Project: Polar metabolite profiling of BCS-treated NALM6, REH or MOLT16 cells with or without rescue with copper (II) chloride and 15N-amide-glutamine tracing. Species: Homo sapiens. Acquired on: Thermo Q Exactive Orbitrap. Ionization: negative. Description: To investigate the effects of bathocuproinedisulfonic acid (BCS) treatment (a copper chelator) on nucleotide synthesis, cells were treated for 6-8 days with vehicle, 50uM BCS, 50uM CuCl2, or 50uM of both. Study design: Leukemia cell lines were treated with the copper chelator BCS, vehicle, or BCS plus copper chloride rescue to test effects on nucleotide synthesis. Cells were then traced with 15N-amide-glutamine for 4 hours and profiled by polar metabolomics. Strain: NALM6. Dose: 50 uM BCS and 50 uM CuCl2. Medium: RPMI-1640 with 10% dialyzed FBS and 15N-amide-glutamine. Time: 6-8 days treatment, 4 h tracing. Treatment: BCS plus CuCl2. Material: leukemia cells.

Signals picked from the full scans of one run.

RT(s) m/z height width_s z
437 782.946 3.3e5 9 -
437 291.053 3.2e5 4 -
437 381.971 2.7e5 9 -
437 187.026 2.7e5 12 -
437 174.042 2.6e5 24 -
437 752.972 2.5e5 7 1
437 322.997 2.5e5 8 -
437 245.031 2.4e5 12 -
437 292.012 2.4e5 7 -
437 319.048 2.3e5 7 -
437 289.057 2.2e5 6 -
437 169.016 2.2e5 12 -
437 122.008 2.2e5 12 -
437 203.057 2.1e5 9 -
437 189.042 2.1e5 13 -
437 91.250 2.1e5 7 -
437 297.883 2.0e5 4 -
437 393.049 2.0e5 6 -
437 425.989 2.0e5 4 -
437 231.032 2.0e5 5 -
437 368.982 2.0e5 9 -
437 295.885 1.9e5 32 -
437 379.070 1.8e5 6 -
437 301.038 1.8e5 4 -
437 232.007 1.7e5 7 -
437 347.043 1.6e5 4 -
437 259.130 1.5e5 10 -
437 244.008 1.5e5 9 -
437 505.003 1.5e5 7 -
437 353.008 1.5e5 15 -
437 333.028 1.4e5 14 -
437 215.068 1.4e5 9 -
437 351.960 1.4e5 6 -
437 377.054 1.4e5 7 -
437 539.008 1.3e5 4 -
437 282.063 1.2e5 6 -
437 774.960 1.2e5 6 -
438 241.021 8.2e5 11 1
438 256.047 4.5e5 7 1
438 386.973 3.9e5 10 -
438 423.999 1.2e5 6 -
438 230.011 1.8e6 11 -
438 150.003 6.1e5 12 -
438 197.032 4.4e5 12 -
438 192.053 2.7e5 9 -
438 201.983 1.9e5 10 -
438 202.037 1.8e5 12 -
438 353.074 1.6e5 8 -
438 507.018 1.5e5 12 1
439 579.001 1.6e5 10 1
440 304.068 1.5e6 10 1
440 518.964 5.3e5 10 1
440 231.052 3.8e5 12 -
440 353.037 3.8e5 9 -
440 287.041 3.3e5 13 1
440 307.068 3.3e5 11 -
440 263.041 2.3e5 10 -
440 407.064 2.2e5 9 -
440 364.042 2.1e5 11 -
440 221.031 2.0e5 9 -
440 373.022 1.7e5 19 -
440 504.081 1.5e5 9 1
440 200.058 1.4e5 12 -
440 447.060 1.3e5 10 -
440 565.005 1.3e5 10 1
441 161.011 1.8e6 9 -
441 72.993 2.9e5 16 -
441 188.021 2.1e5 13 -
441 219.016 1.4e5 10 -
442 231.015 2.2e5 13 -
443 111.010 1.5e6 88 -
443 103.004 1.5e6 22 -
443 275.022 1.1e6 7 1
443 361.023 9.3e5 6 1
443 112.990 8.6e5 24 -
443 315.017 5.1e5 4 -
443 127.005 4.4e5 27 -
443 187.099 3.4e5 16 -
443 141.021 3.0e5 10 -
443 274.025 2.4e5 10 -
443 296.476 2.1e5 12 2
443 131.000 1.9e5 13 -
443 274.482 1.9e5 9 -
443 152.997 1.9e5 12 -
443 113.997 1.7e5 10 -
443 314.021 1.5e5 6 -
443 423.059 1.5e5 7 -
443 279.036 1.2e5 6 -
444 360.039 1.3e5 12 -
444 334.991 1.2e5 12 -
444 94.981 1.1e6 6 -
444 275.997 8.1e5 13 1
444 126.907 7.6e5 10 -
444 322.004 5.9e5 17 1
444 294.994 5.3e5 15 -
444 593.960 4.4e5 9 1
444 360.027 2.7e5 6 -
444 316.739 2.6e5 4 -
444 387.821 2.1e5 11 -
444 273.062 1.8e5 20 -
444 104.036 1.8e5 9 -
444 389.820 1.4e5 6 -
444 465.070 1.4e5 14 -
444 318.738 1.3e5 7 -
445 405.029 7.0e5 9 1
446 87.045 1.5e5 56 -
447 228.014 2.2e6 3 1
447 276.988 1.8e6 3 -
447 260.988 1.6e6 3 -
447 261.981 1.5e6 3 -
447 380.987 1.4e6 3 1
447 260.993 1.3e6 3 1
447 269.040 1.3e6 3 1
447 426.938 1.2e6 3 1
447 409.044 1.2e6 3 1
447 232.974 1.2e6 3 -
447 233.982 1.1e6 3 -
447 242.982 8.4e5 3 -
447 395.177 6.6e5 4 -
447 416.947 6.5e5 3 -
447 227.006 5.6e5 4 -
447 245.982 5.3e5 3 -
447 394.763 4.8e5 6 -
447 408.060 4.8e5 3 -
447 367.006 4.1e5 8 -
447 594.980 3.9e5 4 -
447 398.956 3.4e5 3 -
447 422.997 3.2e5 4 -
447 408.047 2.9e5 3 -
447 321.985 2.7e5 4 -
447 230.982 2.6e5 4 -
447 277.996 2.2e5 6 -
447 406.992 2.0e5 7 -
447 372.959 1.8e5 6 -
447 625.951 1.3e5 6 -
447 246.006 1.3e5 4 -
447 277.944 1.2e5 6 -
447 135.032 1.3e6 27 -
447 228.997 3.6e5 15 -
447 608.975 2.3e5 8 -
447 812.920 1.9e5 6 -
447 114.021 1.8e5 74 -
447 164.990 1.6e5 42 -
447 425.004 1.4e5 10 -
447 190.950 1.4e5 13 -
447 213.993 1.3e5 9 -
447 201.053 1.2e5 9 -
449 85.030 1.5e6 19 -
449 289.029 1.3e6 15 1
449 265.057 9.5e5 16 1
449 245.040 4.7e5 22 1
449 219.052 3.9e5 18 -
449 278.013 3.5e5 16 1
449 319.988 2.1e5 16 -
449 317.052 1.9e5 16 -
449 217.017 1.8e5 16 -
449 125.026 1.7e5 61 -
449 129.016 1.5e5 9 -
449 129.026 1.5e5 9 -
449 398.045 1.5e5 13 -
449 182.996 1.2e5 18 -
449 199.992 1.2e5 28 -
449 183.001 1.2e5 31 -
449 293.998 1.2e5 13 -
449 100.012 1.2e5 7 -
450 242.029 1.1e6 14 -
450 115.078 3.3e5 108 -
450 287.059 2.8e5 25 -
450 462.079 2.3e5 10 -
450 244.047 1.6e5 13 -
450 475.071 1.4e5 16 -
453 75.009 2.4e6 19 -
453 180.068 1.8e6 15 1
453 460.079 3.2e5 16 -
453 243.032 2.0e5 13 -
453 189.092 1.7e5 10 -
454 262.065 2.2e6 27 -
454 461.075 1.4e6 19 -
454 397.042 8.8e5 14 -
455 190.095 2.4e6 13 -
455 304.036 1.2e6 7 -
455 141.021 4.3e5 43 -
455 215.021 2.9e5 15 -
455 355.053 2.3e5 10 1
455 91.030 2.3e5 70 -
455 225.041 1.9e5 34 -
455 469.084 1.5e5 16 -
455 104.992 1.3e5 15 -
456 375.075 1.8e6 10 1
456 167.006 1.0e6 58 1
456 243.052 5.8e5 39 -
456 293.052 5.1e5 14 -
456 189.022 5.1e5 7 -
456 374.078 5.0e5 10 -
456 453.089 5.0e5 15 1
456 275.041 4.6e5 13 -
456 155.001 4.5e5 7 -
456 531.117 4.5e5 13 -
456 153.021 4.1e5 40 -
456 263.066 3.8e5 20 1
